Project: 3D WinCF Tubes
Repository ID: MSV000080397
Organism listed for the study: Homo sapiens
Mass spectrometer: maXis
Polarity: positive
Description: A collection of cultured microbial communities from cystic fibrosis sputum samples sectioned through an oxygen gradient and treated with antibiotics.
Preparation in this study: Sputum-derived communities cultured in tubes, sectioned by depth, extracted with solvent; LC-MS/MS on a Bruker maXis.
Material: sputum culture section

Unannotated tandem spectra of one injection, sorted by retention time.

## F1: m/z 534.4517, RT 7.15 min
productMz=112.1068 | int=10; productMz=184.0675 | int=8; productMz=209.0087 | int=10; productMz=237.1354 | int=9; productMz=242.2818 | int=100; productMz=243.2846 | int=8; productMz=264.2688 | int=9; productMz=267.8558 | int=10
productMz=293.1746 | int=10; productMz=298.8880 | int=9

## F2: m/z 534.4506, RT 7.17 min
productMz=98.9812 | int=9; productMz=181.0781 | int=10; productMz=190.1115 | int=10; productMz=242.2826 | int=100; productMz=243.2838 | int=22; productMz=273.1425 | int=9; productMz=293.1697 | int=12; productMz=295.1642 | int=9
productMz=355.1449 | int=9; productMz=373.2583 | int=9

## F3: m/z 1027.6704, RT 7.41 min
productMz=104.1054 | int=28; productMz=193.1608 | int=10; productMz=487.2771 | int=15; productMz=504.2917 | int=11; productMz=524.3561 | int=19; productMz=526.2933 | int=11; productMz=544.6882 | int=10; productMz=546.3509 | int=100
productMz=547.3584 | int=37; productMz=657.2366 | int=10

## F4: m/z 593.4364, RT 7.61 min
productMz=140.0645 | int=6; productMz=181.0452 | int=9; productMz=181.0553 | int=6; productMz=184.0663 | int=7; productMz=225.8933 | int=6; productMz=293.1689 | int=100; productMz=293.2114 | int=8; productMz=294.1707 | int=22
productMz=295.1793 | int=7; productMz=323.2506 | int=10

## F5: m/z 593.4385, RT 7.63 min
productMz=121.0625 | int=9; productMz=149.0212 | int=9; productMz=184.0722 | int=14; productMz=236.1323 | int=10; productMz=293.1708 | int=100; productMz=318.1423 | int=9; productMz=319.2246 | int=9; productMz=321.1739 | int=11
productMz=321.2365 | int=14; productMz=323.2564 | int=10

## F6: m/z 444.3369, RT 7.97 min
productMz=111.0549 | int=17; productMz=150.0204 | int=14; productMz=151.0692 | int=14; productMz=165.0234 | int=14; productMz=173.0688 | int=13; productMz=233.0300 | int=13; productMz=237.1079 | int=16; productMz=357.2687 | int=14
productMz=441.6504 | int=16; productMz=444.3397 | int=100

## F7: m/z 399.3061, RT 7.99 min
productMz=165.0496 | int=13; productMz=175.1487 | int=13; productMz=191.1741 | int=13; productMz=209.0661 | int=14; productMz=265.2852 | int=13; productMz=285.0835 | int=14; productMz=300.2850 | int=12; productMz=366.4102 | int=23
productMz=397.2323 | int=14; productMz=399.3056 | int=100

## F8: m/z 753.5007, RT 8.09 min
productMz=184.0702 | int=50; productMz=204.1290 | int=9; productMz=273.8856 | int=10; productMz=388.2438 | int=100; productMz=388.3593 | int=11; productMz=389.2505 | int=28; productMz=390.2491 | int=22; productMz=397.2290 | int=10
productMz=535.2197 | int=11; productMz=538.8636 | int=10

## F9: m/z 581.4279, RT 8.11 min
productMz=98.9833 | int=8; productMz=108.0856 | int=9; productMz=155.0732 | int=9; productMz=270.1450 | int=9; productMz=282.1021 | int=11; productMz=302.2064 | int=100; productMz=303.2118 | int=24; productMz=303.2795 | int=8
productMz=338.0743 | int=9; productMz=439.4103 | int=12

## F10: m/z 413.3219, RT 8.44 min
productMz=79.0468 | int=11; productMz=82.0585 | int=10; productMz=126.0473 | int=12; productMz=143.0779 | int=10; productMz=149.1353 | int=10; productMz=151.1106 | int=12; productMz=153.0522 | int=10; productMz=155.0780 | int=11
productMz=264.2706 | int=10; productMz=413.3221 | int=100

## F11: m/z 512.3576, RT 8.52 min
productMz=99.0388 | int=17; productMz=109.0208 | int=20; productMz=182.0775 | int=23; productMz=200.1254 | int=100; productMz=238.1402 | int=98; productMz=266.1349 | int=34; productMz=284.1455 | int=41; productMz=294.2000 | int=31
productMz=326.1540 | int=20; productMz=382.2214 | int=29

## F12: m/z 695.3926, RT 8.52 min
productMz=126.0474 | int=12; productMz=163.1087 | int=12; productMz=184.0746 | int=12; productMz=213.1244 | int=12; productMz=253.0646 | int=12; productMz=372.3029 | int=12; productMz=508.3196 | int=11; productMz=524.2442 | int=12
productMz=638.4319 | int=15; productMz=695.3905 | int=100

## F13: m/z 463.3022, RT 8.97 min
productMz=97.0935 | int=7; productMz=149.1328 | int=8; productMz=184.0688 | int=8; productMz=333.1716 | int=7; productMz=334.1667 | int=8; productMz=351.1722 | int=67; productMz=352.0535 | int=7; productMz=352.1773 | int=14
productMz=461.3839 | int=7; productMz=463.3036 | int=100

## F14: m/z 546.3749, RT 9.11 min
productMz=179.0700 | int=30; productMz=207.0622 | int=22; productMz=225.0743 | int=28; productMz=304.1530 | int=16; productMz=322.1623 | int=25; productMz=434.2426 | int=15; productMz=434.2704 | int=16; productMz=489.3177 | int=31
productMz=544.3578 | int=21; productMz=546.3752 | int=100

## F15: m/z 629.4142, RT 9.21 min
productMz=168.0585 | int=21; productMz=205.0820 | int=27; productMz=290.1759 | int=24; productMz=358.2619 | int=24; productMz=387.1624 | int=22; productMz=417.2794 | int=32; productMz=421.2553 | int=21; productMz=424.2825 | int=21
productMz=517.2867 | int=23; productMz=629.4073 | int=100

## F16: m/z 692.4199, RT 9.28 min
productMz=85.1027 | int=11; productMz=97.0975 | int=10; productMz=121.0625 | int=9; productMz=140.0674 | int=11; productMz=154.1659 | int=9; productMz=171.1390 | int=9; productMz=184.0700 | int=23; productMz=280.1156 | int=10
productMz=281.1412 | int=9; productMz=692.4197 | int=100

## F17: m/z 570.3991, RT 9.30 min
productMz=133.0966 | int=9; productMz=177.0874 | int=9; productMz=190.0873 | int=6; productMz=205.0836 | int=26; productMz=206.0856 | int=7; productMz=223.0949 | int=10; productMz=233.0775 | int=10; productMz=234.1485 | int=10
productMz=251.0896 | int=100; productMz=269.1002 | int=25

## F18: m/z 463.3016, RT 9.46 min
productMz=109.0635 | int=6; productMz=135.0772 | int=4; productMz=147.1149 | int=4; productMz=181.0454 | int=7; productMz=182.0502 | int=9; productMz=351.1213 | int=4; productMz=351.1747 | int=37; productMz=352.1793 | int=16
productMz=407.2387 | int=11; productMz=463.3024 | int=100

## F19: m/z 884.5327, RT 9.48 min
productMz=208.1100 | int=20; productMz=248.8976 | int=21; productMz=283.0129 | int=23; productMz=305.9818 | int=100; productMz=306.9770 | int=29; productMz=463.3168 | int=27; productMz=605.5352 | int=20; productMz=639.3149 | int=21
productMz=882.4845 | int=40; productMz=884.5385 | int=41

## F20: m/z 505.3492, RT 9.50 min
productMz=82.9433 | int=13; productMz=280.0789 | int=15; productMz=281.1021 | int=19; productMz=282.1753 | int=13; productMz=347.0400 | int=12; productMz=391.2054 | int=29; productMz=393.2187 | int=30; productMz=393.3190 | int=13
productMz=503.3448 | int=21; productMz=505.3492 | int=100

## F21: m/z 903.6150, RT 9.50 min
productMz=283.9964 | int=4; productMz=305.9911 | int=4; productMz=330.0987 | int=4; productMz=463.3040 | int=100; productMz=463.3539 | int=8; productMz=464.3065 | int=25; productMz=465.3152 | int=16; productMz=643.5397 | int=4
productMz=782.5621 | int=7; productMz=782.6018 | int=4

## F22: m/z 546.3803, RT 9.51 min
productMz=161.0525 | int=32; productMz=165.0498 | int=41; productMz=167.0661 | int=32; productMz=183.0611 | int=60; productMz=185.0798 | int=31; productMz=207.0627 | int=44; productMz=225.0739 | int=55; productMz=489.3146 | int=38
productMz=544.3602 | int=49; productMz=546.3778 | int=100

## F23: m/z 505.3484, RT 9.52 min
productMz=107.0814 | int=9; productMz=223.1116 | int=10; productMz=281.1103 | int=8; productMz=282.1789 | int=8; productMz=293.1665 | int=8; productMz=393.2225 | int=46; productMz=394.2296 | int=16; productMz=431.3127 | int=8
productMz=503.3328 | int=26; productMz=505.3489 | int=100

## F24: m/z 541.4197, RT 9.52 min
productMz=165.0506 | int=30; productMz=183.0629 | int=53; productMz=190.1201 | int=35; productMz=192.1376 | int=30; productMz=207.0645 | int=29; productMz=220.0958 | int=39; productMz=225.0743 | int=37; productMz=264.1228 | int=100
productMz=265.1215 | int=46; productMz=284.2917 | int=28

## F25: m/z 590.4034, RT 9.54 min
productMz=121.0625 | int=12; productMz=123.1119 | int=11; productMz=253.0740 | int=17; productMz=349.1245 | int=10; productMz=457.3140 | int=9; productMz=478.2722 | int=16; productMz=479.2591 | int=14; productMz=480.2574 | int=10
productMz=588.5538 | int=15; productMz=590.3991 | int=100

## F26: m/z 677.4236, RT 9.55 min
productMz=495.2621 | int=19; productMz=505.2760 | int=29; productMz=551.3253 | int=34; productMz=552.3259 | int=20; productMz=607.3827 | int=24; productMz=608.4062 | int=18; productMz=617.3990 | int=25; productMz=663.4561 | int=24
productMz=674.4551 | int=17; productMz=677.4258 | int=100

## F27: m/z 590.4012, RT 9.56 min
productMz=177.0916 | int=10; productMz=181.0445 | int=10; productMz=366.1512 | int=9; productMz=441.3176 | int=11; productMz=478.2752 | int=39; productMz=479.2708 | int=18; productMz=480.2759 | int=12; productMz=588.4035 | int=10
productMz=588.5309 | int=9; productMz=590.4011 | int=100

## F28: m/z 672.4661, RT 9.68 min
productMz=205.0798 | int=13; productMz=233.0766 | int=16; productMz=235.0939 | int=21; productMz=251.0873 | int=23; productMz=261.0748 | int=14; productMz=279.0846 | int=100; productMz=280.0881 | int=19; productMz=297.0937 | int=49
productMz=336.1396 | int=19; productMz=353.1611 | int=33

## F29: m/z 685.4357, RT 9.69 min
productMz=280.1455 | int=22; productMz=323.1414 | int=41; productMz=336.1797 | int=18; productMz=339.2947 | int=23; productMz=477.3240 | int=19; productMz=478.3195 | int=20; productMz=496.2716 | int=17; productMz=664.4585 | int=21
productMz=683.4471 | int=22; productMz=685.4361 | int=100

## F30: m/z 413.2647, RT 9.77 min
productMz=109.1004 | int=10; productMz=171.0033 | int=10; productMz=184.0728 | int=21; productMz=189.0130 | int=37; productMz=301.1374 | int=64; productMz=301.2052 | int=11; productMz=302.1394 | int=23; productMz=318.3156 | int=10
productMz=411.3418 | int=19; productMz=413.2642 | int=100

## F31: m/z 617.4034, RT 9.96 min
productMz=111.1097 | int=6; productMz=190.0988 | int=6; productMz=393.1554 | int=17; productMz=431.2063 | int=7; productMz=505.2767 | int=36; productMz=506.2838 | int=13; productMz=561.3792 | int=7; productMz=615.4791 | int=8
productMz=615.5781 | int=8; productMz=617.4014 | int=100

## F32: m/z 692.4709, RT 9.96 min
productMz=368.2778 | int=10; productMz=498.3491 | int=13; productMz=520.3215 | int=15; productMz=610.4690 | int=28; productMz=632.4526 | int=49; productMz=633.4571 | int=9; productMz=689.4785 | int=14; productMz=689.5140 | int=10
productMz=690.5226 | int=10; productMz=692.4731 | int=100

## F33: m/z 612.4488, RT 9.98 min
productMz=61.9712 | int=10; productMz=161.0907 | int=14; productMz=205.0840 | int=16; productMz=207.0988 | int=15; productMz=233.0813 | int=22; productMz=235.0941 | int=59; productMz=251.0862 | int=11; productMz=261.0758 | int=13
productMz=279.0848 | int=100; productMz=280.0859 | int=28

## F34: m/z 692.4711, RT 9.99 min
productMz=101.0675 | int=11; productMz=200.0902 | int=9; productMz=284.1448 | int=10; productMz=498.3404 | int=11; productMz=520.3201 | int=11; productMz=610.4676 | int=24; productMz=632.4466 | int=42; productMz=633.4538 | int=16
productMz=634.4568 | int=11; productMz=692.4713 | int=100

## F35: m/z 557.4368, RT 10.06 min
productMz=121.0865 | int=5; productMz=132.1019 | int=5; productMz=147.1126 | int=5; productMz=177.1087 | int=8; productMz=184.0757 | int=6; productMz=184.9749 | int=5; productMz=205.2381 | int=7; productMz=219.1267 | int=5
productMz=553.8480 | int=5; productMz=557.4350 | int=100

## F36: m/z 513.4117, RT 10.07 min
productMz=95.0902 | int=4; productMz=127.0715 | int=5; productMz=137.0553 | int=4; productMz=177.1195 | int=4; productMz=214.0916 | int=4; productMz=345.1981 | int=4; productMz=363.7906 | int=4; productMz=475.3465 | int=4
productMz=511.3810 | int=4; productMz=513.4125 | int=100

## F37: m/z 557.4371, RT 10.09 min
productMz=101.0687 | int=8; productMz=123.0941 | int=6; productMz=166.0873 | int=6; productMz=204.1829 | int=6; productMz=208.1302 | int=12; productMz=273.2184 | int=6; productMz=439.9962 | int=6; productMz=463.2973 | int=6
productMz=555.4116 | int=6; productMz=557.4392 | int=100

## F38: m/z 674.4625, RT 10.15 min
productMz=237.0732 | int=21; productMz=239.0885 | int=28; productMz=294.1313 | int=58; productMz=335.2180 | int=23; productMz=353.1551 | int=16; productMz=391.2789 | int=24; productMz=421.2514 | int=26; productMz=477.3115 | int=21
productMz=672.4434 | int=17; productMz=674.4579 | int=100

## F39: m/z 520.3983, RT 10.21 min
productMz=149.0927 | int=24; productMz=191.1032 | int=22; productMz=219.0970 | int=11; productMz=232.1304 | int=17; productMz=250.1408 | int=100; productMz=251.1413 | int=20; productMz=278.1355 | int=18; productMz=296.1469 | int=19
productMz=408.2702 | int=16; productMz=520.3983 | int=36

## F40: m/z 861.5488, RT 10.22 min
productMz=415.1741 | int=34; productMz=472.2586 | int=22; productMz=505.3485 | int=22; productMz=527.2917 | int=27; productMz=581.2334 | int=24; productMz=619.2827 | int=25; productMz=666.4827 | int=24; productMz=858.5306 | int=35
productMz=859.5469 | int=40; productMz=861.5498 | int=100

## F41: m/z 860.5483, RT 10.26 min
productMz=303.1259 | int=30; productMz=321.1283 | int=25; productMz=358.1564 | int=26; productMz=528.3018 | int=33; productMz=675.6268 | int=34; productMz=691.4449 | int=26; productMz=725.5450 | int=45; productMz=856.5847 | int=22
productMz=858.5398 | int=37; productMz=860.5495 | int=100

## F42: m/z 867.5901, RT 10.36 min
productMz=326.1725 | int=28; productMz=372.1798 | int=28; productMz=390.1901 | int=100; productMz=391.1917 | int=43; productMz=432.1999 | int=36; productMz=446.2533 | int=46; productMz=465.2631 | int=26; productMz=506.2726 | int=33
productMz=618.4026 | int=27; productMz=791.5720 | int=23

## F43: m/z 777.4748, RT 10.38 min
productMz=146.9774 | int=37; productMz=184.0702 | int=67; productMz=328.1543 | int=22; productMz=346.1621 | int=100; productMz=364.1729 | int=65; productMz=420.2349 | int=39; productMz=597.4778 | int=28; productMz=721.4778 | int=34
productMz=774.5093 | int=37; productMz=777.4715 | int=35

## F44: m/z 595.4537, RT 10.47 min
productMz=98.0517 | int=10; productMz=101.0668 | int=24; productMz=192.1366 | int=16; productMz=216.1004 | int=11; productMz=220.0929 | int=11; productMz=246.1082 | int=10; productMz=262.1044 | int=31; productMz=264.1223 | int=40
productMz=313.1933 | int=11; productMz=595.4525 | int=100

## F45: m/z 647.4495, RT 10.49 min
productMz=252.2681 | int=8; productMz=264.2672 | int=17; productMz=374.7306 | int=7; productMz=391.2832 | int=7; productMz=423.1979 | int=8; productMz=520.3658 | int=7; productMz=535.3230 | int=26; productMz=536.3214 | int=9
productMz=645.4246 | int=8; productMz=647.4484 | int=100

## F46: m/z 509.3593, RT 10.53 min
productMz=107.0589 | int=15; productMz=137.0579 | int=13; productMz=191.1443 | int=15; productMz=285.2899 | int=13; productMz=294.7892 | int=13; productMz=296.3031 | int=14; productMz=397.2358 | int=73; productMz=469.3380 | int=13
productMz=506.3265 | int=13; productMz=509.3576 | int=100

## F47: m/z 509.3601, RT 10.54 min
productMz=121.1000 | int=17; productMz=195.1115 | int=16; productMz=199.1137 | int=14; productMz=213.8102 | int=13; productMz=301.8002 | int=15; productMz=304.1669 | int=13; productMz=330.8042 | int=13; productMz=337.1471 | int=17
productMz=397.2346 | int=48; productMz=509.3610 | int=100

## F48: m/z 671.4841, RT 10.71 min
productMz=100.0839 | int=15; productMz=119.0824 | int=26; productMz=273.1754 | int=12; productMz=276.2012 | int=13; productMz=333.2012 | int=15; productMz=335.3746 | int=13; productMz=445.1737 | int=12; productMz=530.3468 | int=12
productMz=644.5032 | int=12; productMz=671.4822 | int=100

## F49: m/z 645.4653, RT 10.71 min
productMz=111.1219 | int=19; productMz=177.1063 | int=17; productMz=253.0683 | int=27; productMz=258.2038 | int=19; productMz=323.2911 | int=22; productMz=333.2023 | int=19; productMz=334.2070 | int=19; productMz=537.3096 | int=18
productMz=642.6071 | int=25; productMz=645.4722 | int=100

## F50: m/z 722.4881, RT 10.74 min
productMz=184.0720 | int=21; productMz=203.0621 | int=21; productMz=265.2674 | int=24; productMz=267.0851 | int=19; productMz=268.0867 | int=21; productMz=542.4909 | int=91; productMz=666.4800 | int=50; productMz=719.4675 | int=100
productMz=720.4696 | int=73; productMz=722.4926 | int=85

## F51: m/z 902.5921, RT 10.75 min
productMz=321.1400 | int=19; productMz=331.1133 | int=19; productMz=349.1245 | int=27; productMz=367.1377 | int=23; productMz=423.1922 | int=38; productMz=479.2615 | int=23; productMz=738.5402 | int=24; productMz=899.5920 | int=29
productMz=900.5787 | int=45; productMz=902.5947 | int=100

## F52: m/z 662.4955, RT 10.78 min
productMz=324.1371 | int=18; productMz=438.2393 | int=32; productMz=496.2928 | int=18; productMz=550.3683 | int=28; productMz=551.3649 | int=22; productMz=552.3547 | int=18; productMz=631.4878 | int=17; productMz=659.4465 | int=22
productMz=660.4821 | int=22; productMz=662.4898 | int=100

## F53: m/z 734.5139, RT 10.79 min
productMz=181.0461 | int=14; productMz=184.0697 | int=92; productMz=258.1416 | int=13; productMz=304.1532 | int=14; productMz=323.1045 | int=15; productMz=348.1358 | int=20; productMz=563.3837 | int=13; productMz=597.4754 | int=15
productMz=732.5572 | int=27; productMz=734.5159 | int=100

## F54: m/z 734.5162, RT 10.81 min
productMz=105.9999 | int=16; productMz=184.0705 | int=100; productMz=216.1705 | int=12; productMz=253.2541 | int=13; productMz=287.1322 | int=13; productMz=376.1656 | int=18; productMz=529.3811 | int=13; productMz=618.5092 | int=15
productMz=730.6011 | int=13; productMz=734.5185 | int=76

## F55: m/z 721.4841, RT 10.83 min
productMz=184.0714 | int=36; productMz=249.0741 | int=28; productMz=265.0640 | int=20; productMz=267.0826 | int=31; productMz=267.2673 | int=21; productMz=542.4869 | int=43; productMz=666.4871 | int=26; productMz=718.4864 | int=32
productMz=719.4667 | int=100; productMz=721.4827 | int=100

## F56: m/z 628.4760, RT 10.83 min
productMz=113.1364 | int=20; productMz=131.0666 | int=22; productMz=149.0571 | int=42; productMz=221.0432 | int=26; productMz=223.0567 | int=28; productMz=239.0535 | int=100; productMz=240.0519 | int=26; productMz=241.0669 | int=30
productMz=295.1149 | int=23; productMz=313.1241 | int=39

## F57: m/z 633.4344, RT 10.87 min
productMz=195.0636 | int=14; productMz=223.0603 | int=10; productMz=241.0693 | int=31; productMz=297.1315 | int=14; productMz=521.3109 | int=30; productMz=522.3123 | int=15; productMz=523.3258 | int=35; productMz=524.3306 | int=9
productMz=577.3721 | int=11; productMz=633.4359 | int=100

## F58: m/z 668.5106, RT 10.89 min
productMz=177.0872 | int=27; productMz=191.0705 | int=19; productMz=235.0947 | int=40; productMz=251.0873 | int=23; productMz=261.0716 | int=23; productMz=279.0868 | int=100; productMz=280.0878 | int=22; productMz=297.0927 | int=29
productMz=311.2959 | int=17; productMz=350.2409 | int=19

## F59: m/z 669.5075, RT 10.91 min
productMz=136.1773 | int=14; productMz=207.0993 | int=16; productMz=233.0796 | int=27; productMz=235.0927 | int=39; productMz=251.0856 | int=21; productMz=261.0717 | int=47; productMz=262.0787 | int=22; productMz=279.0848 | int=100
productMz=297.0970 | int=33; productMz=561.3358 | int=33

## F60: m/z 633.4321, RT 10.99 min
productMz=169.0421 | int=6; productMz=241.0678 | int=8; productMz=242.0696 | int=7; productMz=297.1299 | int=7; productMz=409.1808 | int=7; productMz=466.2538 | int=6; productMz=521.3086 | int=27; productMz=522.3116 | int=18
productMz=523.3180 | int=10; productMz=633.4322 | int=100

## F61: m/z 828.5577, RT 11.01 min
productMz=101.0671 | int=10; productMz=184.0676 | int=23; productMz=295.1151 | int=8; productMz=297.0898 | int=7; productMz=334.1593 | int=35; productMz=335.1687 | int=10; productMz=392.2232 | int=10; productMz=464.2922 | int=15
productMz=825.5859 | int=11; productMz=828.5574 | int=100

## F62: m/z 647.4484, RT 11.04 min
productMz=193.0452 | int=21; productMz=211.0565 | int=21; productMz=264.2654 | int=17; productMz=286.1396 | int=18; productMz=304.1509 | int=21; productMz=305.1545 | int=15; productMz=322.1605 | int=16; productMz=423.1964 | int=14
productMz=535.3215 | int=23; productMz=647.4476 | int=100

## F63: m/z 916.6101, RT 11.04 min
productMz=99.0802 | int=23; productMz=146.9753 | int=13; productMz=185.0508 | int=18; productMz=212.1069 | int=16; productMz=378.1930 | int=21; productMz=382.1543 | int=13; productMz=439.2464 | int=16; productMz=477.3254 | int=15
productMz=914.5977 | int=63; productMz=916.6143 | int=100

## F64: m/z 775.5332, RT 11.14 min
productMz=146.9747 | int=14; productMz=184.0700 | int=49; productMz=197.1126 | int=12; productMz=263.0980 | int=12; productMz=504.2925 | int=12; productMz=642.5165 | int=12; productMz=647.4520 | int=14; productMz=721.4800 | int=24
productMz=773.5830 | int=16; productMz=775.5328 | int=100

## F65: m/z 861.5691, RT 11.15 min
productMz=95.1194 | int=28; productMz=124.0865 | int=22; productMz=139.0970 | int=22; productMz=237.1109 | int=21; productMz=249.1427 | int=22; productMz=352.1068 | int=34; productMz=641.5162 | int=22; productMz=647.4380 | int=26
productMz=858.6017 | int=30; productMz=861.5752 | int=100

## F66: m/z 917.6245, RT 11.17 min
productMz=181.0540 | int=27; productMz=321.1285 | int=27; productMz=351.1012 | int=22; productMz=354.1641 | int=22; productMz=381.1520 | int=32; productMz=416.2209 | int=22; productMz=747.5035 | int=23; productMz=914.5927 | int=42
productMz=915.6073 | int=41; productMz=917.6288 | int=100

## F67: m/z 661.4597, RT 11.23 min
productMz=147.1171 | int=12; productMz=198.0845 | int=12; productMz=251.0880 | int=13; productMz=290.1373 | int=13; productMz=336.2443 | int=13; productMz=477.3976 | int=13; productMz=478.3189 | int=47; productMz=549.3376 | int=24
productMz=659.1801 | int=15; productMz=661.4611 | int=100

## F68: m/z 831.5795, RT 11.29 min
productMz=184.0698 | int=35; productMz=239.0878 | int=28; productMz=260.1016 | int=24; productMz=277.1062 | int=22; productMz=295.1215 | int=32; productMz=334.1644 | int=31; productMz=355.0656 | int=23; productMz=828.5517 | int=63
productMz=829.5595 | int=64; productMz=831.5772 | int=100

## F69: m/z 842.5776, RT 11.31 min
productMz=101.0651 | int=15; productMz=308.1416 | int=13; productMz=346.1596 | int=31; productMz=364.1743 | int=18; productMz=780.5540 | int=12; productMz=782.5659 | int=16; productMz=785.5685 | int=13; productMz=839.6762 | int=13
productMz=840.6244 | int=13; productMz=842.5732 | int=100

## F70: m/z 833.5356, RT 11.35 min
productMz=277.1083 | int=31; productMz=295.1150 | int=78; productMz=334.1640 | int=28; productMz=337.1281 | int=31; productMz=346.1633 | int=68; productMz=364.1750 | int=90; productMz=829.5759 | int=36; productMz=830.5703 | int=85
productMz=831.5793 | int=68; productMz=833.5414 | int=100

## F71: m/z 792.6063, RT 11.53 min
productMz=184.0687 | int=100; productMz=185.0726 | int=23; productMz=189.0744 | int=26; productMz=211.0888 | int=22; productMz=542.4898 | int=24; productMz=666.4713 | int=25; productMz=710.3589 | int=23; productMz=725.5645 | int=28
productMz=725.6392 | int=24; productMz=790.5508 | int=30

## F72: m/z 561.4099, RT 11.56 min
productMz=211.0971 | int=18; productMz=225.0284 | int=17; productMz=249.1922 | int=17; productMz=310.3069 | int=22; productMz=327.3434 | int=22; productMz=337.1576 | int=22; productMz=449.2834 | int=35; productMz=559.3766 | int=19
productMz=559.5117 | int=47; productMz=561.4103 | int=100

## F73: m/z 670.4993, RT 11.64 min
productMz=97.0620 | int=9; productMz=134.1085 | int=9; productMz=193.1165 | int=12; productMz=537.5344 | int=9; productMz=558.3794 | int=22; productMz=559.3657 | int=16; productMz=629.3701 | int=9; productMz=630.3732 | int=8
productMz=667.5247 | int=15; productMz=670.4985 | int=100

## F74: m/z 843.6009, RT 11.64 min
productMz=277.1451 | int=11; productMz=346.1600 | int=16; productMz=619.2823 | int=14; productMz=620.2682 | int=12; productMz=661.4678 | int=11; productMz=763.6091 | int=11; productMz=782.5451 | int=18; productMz=783.5927 | int=18
productMz=785.5830 | int=16; productMz=843.6034 | int=100

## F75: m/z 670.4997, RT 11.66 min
productMz=118.0820 | int=6; productMz=177.0843 | int=4; productMz=239.0871 | int=4; productMz=277.1268 | int=3; productMz=291.1949 | int=3; productMz=337.2321 | int=4; productMz=446.2484 | int=11; productMz=558.3747 | int=22
productMz=559.3708 | int=9; productMz=670.4996 | int=100

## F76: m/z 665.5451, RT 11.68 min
productMz=121.0592 | int=9; productMz=177.1256 | int=9; productMz=202.1206 | int=16; productMz=204.1346 | int=43; productMz=205.1387 | int=12; productMz=248.1275 | int=13; productMz=276.1195 | int=100; productMz=277.1239 | int=18
productMz=294.1317 | int=27; productMz=662.4651 | int=21

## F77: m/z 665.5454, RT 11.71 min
productMz=121.0622 | int=12; productMz=135.0775 | int=12; productMz=174.1244 | int=24; productMz=177.1267 | int=15; productMz=204.1351 | int=70; productMz=232.1287 | int=12; productMz=264.2701 | int=19; productMz=276.1211 | int=100
productMz=277.1225 | int=34; productMz=294.1324 | int=32

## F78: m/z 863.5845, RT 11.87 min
productMz=176.0577 | int=15; productMz=179.1307 | int=15; productMz=184.0732 | int=26; productMz=311.0134 | int=16; productMz=311.1119 | int=33; productMz=314.0990 | int=15; productMz=351.1090 | int=32; productMz=860.5948 | int=22
productMz=861.5682 | int=87; productMz=863.5886 | int=100

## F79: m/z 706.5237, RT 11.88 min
productMz=134.1272 | int=12; productMz=184.0696 | int=100; productMz=184.0956 | int=14; productMz=185.0788 | int=13; productMz=318.2184 | int=13; productMz=474.3248 | int=12; productMz=577.4962 | int=12; productMz=594.4122 | int=21
productMz=595.3972 | int=14; productMz=706.5270 | int=73

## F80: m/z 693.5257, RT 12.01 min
productMz=105.0361 | int=16; productMz=149.0900 | int=18; productMz=175.1326 | int=16; productMz=455.2056 | int=25; productMz=511.2547 | int=36; productMz=549.4780 | int=19; productMz=567.3255 | int=28; productMz=568.3221 | int=24
productMz=623.3923 | int=61; productMz=693.5275 | int=100

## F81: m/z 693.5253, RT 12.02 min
productMz=241.0600 | int=19; productMz=253.1144 | int=21; productMz=267.0913 | int=18; productMz=340.1597 | int=18; productMz=363.1737 | int=18; productMz=419.2346 | int=22; productMz=455.1994 | int=23; productMz=567.3300 | int=27
productMz=623.3796 | int=53; productMz=693.5291 | int=100

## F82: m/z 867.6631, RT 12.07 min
productMz=305.0987 | int=48; productMz=311.1060 | int=21; productMz=323.1092 | int=100; productMz=362.1560 | int=50; productMz=363.1593 | int=44; productMz=379.1755 | int=30; productMz=380.1732 | int=20; productMz=434.2120 | int=22
productMz=436.2307 | int=34; productMz=864.5935 | int=23

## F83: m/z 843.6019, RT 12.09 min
productMz=204.1573 | int=16; productMz=233.1727 | int=16; productMz=305.1548 | int=16; productMz=651.4860 | int=14; productMz=780.5470 | int=35; productMz=782.5596 | int=15; productMz=783.5935 | int=17; productMz=784.5707 | int=18
productMz=785.5943 | int=15; productMz=843.6049 | int=100

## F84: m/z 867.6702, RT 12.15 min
productMz=305.0999 | int=18; productMz=323.1110 | int=100; productMz=324.1128 | int=21; productMz=360.1414 | int=14; productMz=362.1595 | int=65; productMz=379.1756 | int=24; productMz=380.1754 | int=27; productMz=381.1663 | int=20
productMz=402.1572 | int=15; productMz=436.2339 | int=42

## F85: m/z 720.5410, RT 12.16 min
productMz=133.0899 | int=10; productMz=278.1321 | int=13; productMz=390.2676 | int=12; productMz=392.2786 | int=14; productMz=496.3012 | int=25; productMz=548.4031 | int=11; productMz=608.4135 | int=34; productMz=609.4150 | int=16
productMz=620.4127 | int=10; productMz=720.5410 | int=100

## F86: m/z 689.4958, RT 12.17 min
productMz=109.1005 | int=9; productMz=195.1026 | int=9; productMz=217.1712 | int=9; productMz=465.2332 | int=9; productMz=499.5714 | int=8; productMz=577.3616 | int=21; productMz=580.4420 | int=9; productMz=686.4423 | int=8
productMz=687.5341 | int=11; productMz=689.4946 | int=100

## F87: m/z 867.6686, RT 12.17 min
productMz=259.0892 | int=17; productMz=323.1116 | int=100; productMz=324.1199 | int=17; productMz=360.1405 | int=17; productMz=362.1583 | int=54; productMz=378.1543 | int=18; productMz=379.1740 | int=56; productMz=380.1708 | int=32
productMz=397.1853 | int=19; productMz=436.2285 | int=21

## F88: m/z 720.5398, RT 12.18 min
productMz=120.9615 | int=10; productMz=260.1240 | int=14; productMz=278.1359 | int=19; productMz=306.1253 | int=13; productMz=324.1427 | int=20; productMz=496.2879 | int=24; productMz=548.3990 | int=20; productMz=608.4148 | int=24
productMz=609.4426 | int=17; productMz=720.5385 | int=100

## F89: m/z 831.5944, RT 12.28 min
productMz=231.9446 | int=15; productMz=250.0847 | int=15; productMz=267.0806 | int=14; productMz=279.0893 | int=15; productMz=299.0565 | int=25; productMz=379.2695 | int=15; productMz=392.2668 | int=14; productMz=513.2957 | int=14
productMz=769.4775 | int=18; productMz=831.5903 | int=100

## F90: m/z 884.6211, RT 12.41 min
productMz=129.0693 | int=10; productMz=148.0811 | int=10; productMz=214.1528 | int=10; productMz=297.1244 | int=10; productMz=351.1032 | int=11; productMz=374.1591 | int=18; productMz=448.2434 | int=10; productMz=449.2493 | int=10
productMz=795.5426 | int=12; productMz=884.6155 | int=100

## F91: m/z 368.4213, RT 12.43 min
productMz=95.0805 | int=22; productMz=127.0334 | int=21; productMz=163.0475 | int=23; productMz=198.8550 | int=20; productMz=214.1613 | int=19; productMz=270.1380 | int=19; productMz=295.2801 | int=24; productMz=324.3234 | int=100
productMz=325.3428 | int=21; productMz=368.4236 | int=61

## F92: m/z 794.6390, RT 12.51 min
productMz=235.0937 | int=8; productMz=279.0843 | int=17; productMz=280.0870 | int=11; productMz=298.1012 | int=7; productMz=617.3879 | int=9; productMz=618.4405 | int=7; productMz=730.5267 | int=10; productMz=790.5547 | int=100
productMz=791.5557 | int=80; productMz=792.5624 | int=38

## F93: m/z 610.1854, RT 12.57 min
productMz=221.0822 | int=59; productMz=225.0421 | int=18; productMz=239.0927 | int=24; productMz=266.9950 | int=22; productMz=281.0494 | int=24; productMz=285.0089 | int=32; productMz=299.0618 | int=25; productMz=355.0706 | int=100
productMz=356.0667 | int=36; productMz=357.0675 | int=19

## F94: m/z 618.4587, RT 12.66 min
productMz=89.0538 | int=14; productMz=95.0846 | int=18; productMz=135.0337 | int=15; productMz=297.1214 | int=14; productMz=349.9722 | int=15; productMz=560.5020 | int=100; productMz=560.5616 | int=20; productMz=561.4993 | int=28
productMz=612.4432 | int=14; productMz=615.5732 | int=16

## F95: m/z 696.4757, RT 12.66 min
productMz=181.0462 | int=17; productMz=181.0811 | int=13; productMz=235.0582 | int=9; productMz=253.0745 | int=28; productMz=327.1425 | int=19; productMz=560.5013 | int=100; productMz=561.5032 | int=42; productMz=562.5197 | int=17
productMz=693.5193 | int=8; productMz=694.6312 | int=22

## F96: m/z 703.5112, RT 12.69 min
productMz=75.9285 | int=8; productMz=115.8805 | int=8; productMz=184.0712 | int=72; productMz=326.3136 | int=9; productMz=479.2505 | int=11; productMz=561.4952 | int=17; productMz=591.3847 | int=25; productMz=592.3914 | int=20
productMz=624.8672 | int=10; productMz=703.5081 | int=100

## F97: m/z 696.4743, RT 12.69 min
productMz=207.0600 | int=13; productMz=235.0540 | int=15; productMz=253.0677 | int=24; productMz=309.1350 | int=9; productMz=316.2234 | int=8; productMz=327.1433 | int=13; productMz=560.4992 | int=100; productMz=561.5052 | int=36
productMz=562.5102 | int=10; productMz=694.6368 | int=11

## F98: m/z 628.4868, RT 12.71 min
productMz=109.0987 | int=3; productMz=236.9827 | int=3; productMz=265.2697 | int=3; productMz=492.9962 | int=3; productMz=559.5007 | int=3; productMz=560.5002 | int=100; productMz=560.5886 | int=3; productMz=561.5040 | int=43
productMz=562.5078 | int=13; productMz=563.4998 | int=5

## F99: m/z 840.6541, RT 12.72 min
productMz=207.0980 | int=13; productMz=233.0727 | int=15; productMz=235.0971 | int=17; productMz=261.0673 | int=17; productMz=279.0860 | int=100; productMz=297.0953 | int=92; productMz=298.0962 | int=18; productMz=410.2221 | int=15
productMz=652.5000 | int=13; productMz=782.5500 | int=14

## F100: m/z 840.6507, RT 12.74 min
productMz=207.1022 | int=13; productMz=253.1024 | int=9; productMz=279.0836 | int=66; productMz=279.1190 | int=10; productMz=280.0862 | int=11; productMz=297.0941 | int=100; productMz=319.2602 | int=13; productMz=336.1395 | int=10
productMz=492.2190 | int=10; productMz=785.5791 | int=12

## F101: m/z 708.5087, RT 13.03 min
productMz=184.0683 | int=15; productMz=495.2646 | int=43; productMz=496.2670 | int=23; productMz=551.3266 | int=63; productMz=552.3290 | int=29; productMz=607.3888 | int=100; productMz=608.3920 | int=45; productMz=663.4516 | int=59
productMz=664.4538 | int=41; productMz=705.5191 | int=17

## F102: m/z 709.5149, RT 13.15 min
productMz=184.0686 | int=18; productMz=495.2618 | int=49; productMz=495.3239 | int=14; productMz=551.3265 | int=88; productMz=552.3306 | int=33; productMz=607.3912 | int=100; productMz=608.3940 | int=42; productMz=609.3955 | int=28
productMz=663.4534 | int=78; productMz=664.4583 | int=27

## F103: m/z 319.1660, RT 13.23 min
productMz=118.0782 | int=8; productMz=164.0853 | int=8; productMz=213.1117 | int=26; productMz=236.1111 | int=10; productMz=237.1118 | int=29; productMz=238.1024 | int=14; productMz=262.1083 | int=12; productMz=278.1409 | int=11
productMz=279.1455 | int=14; productMz=319.1636 | int=100
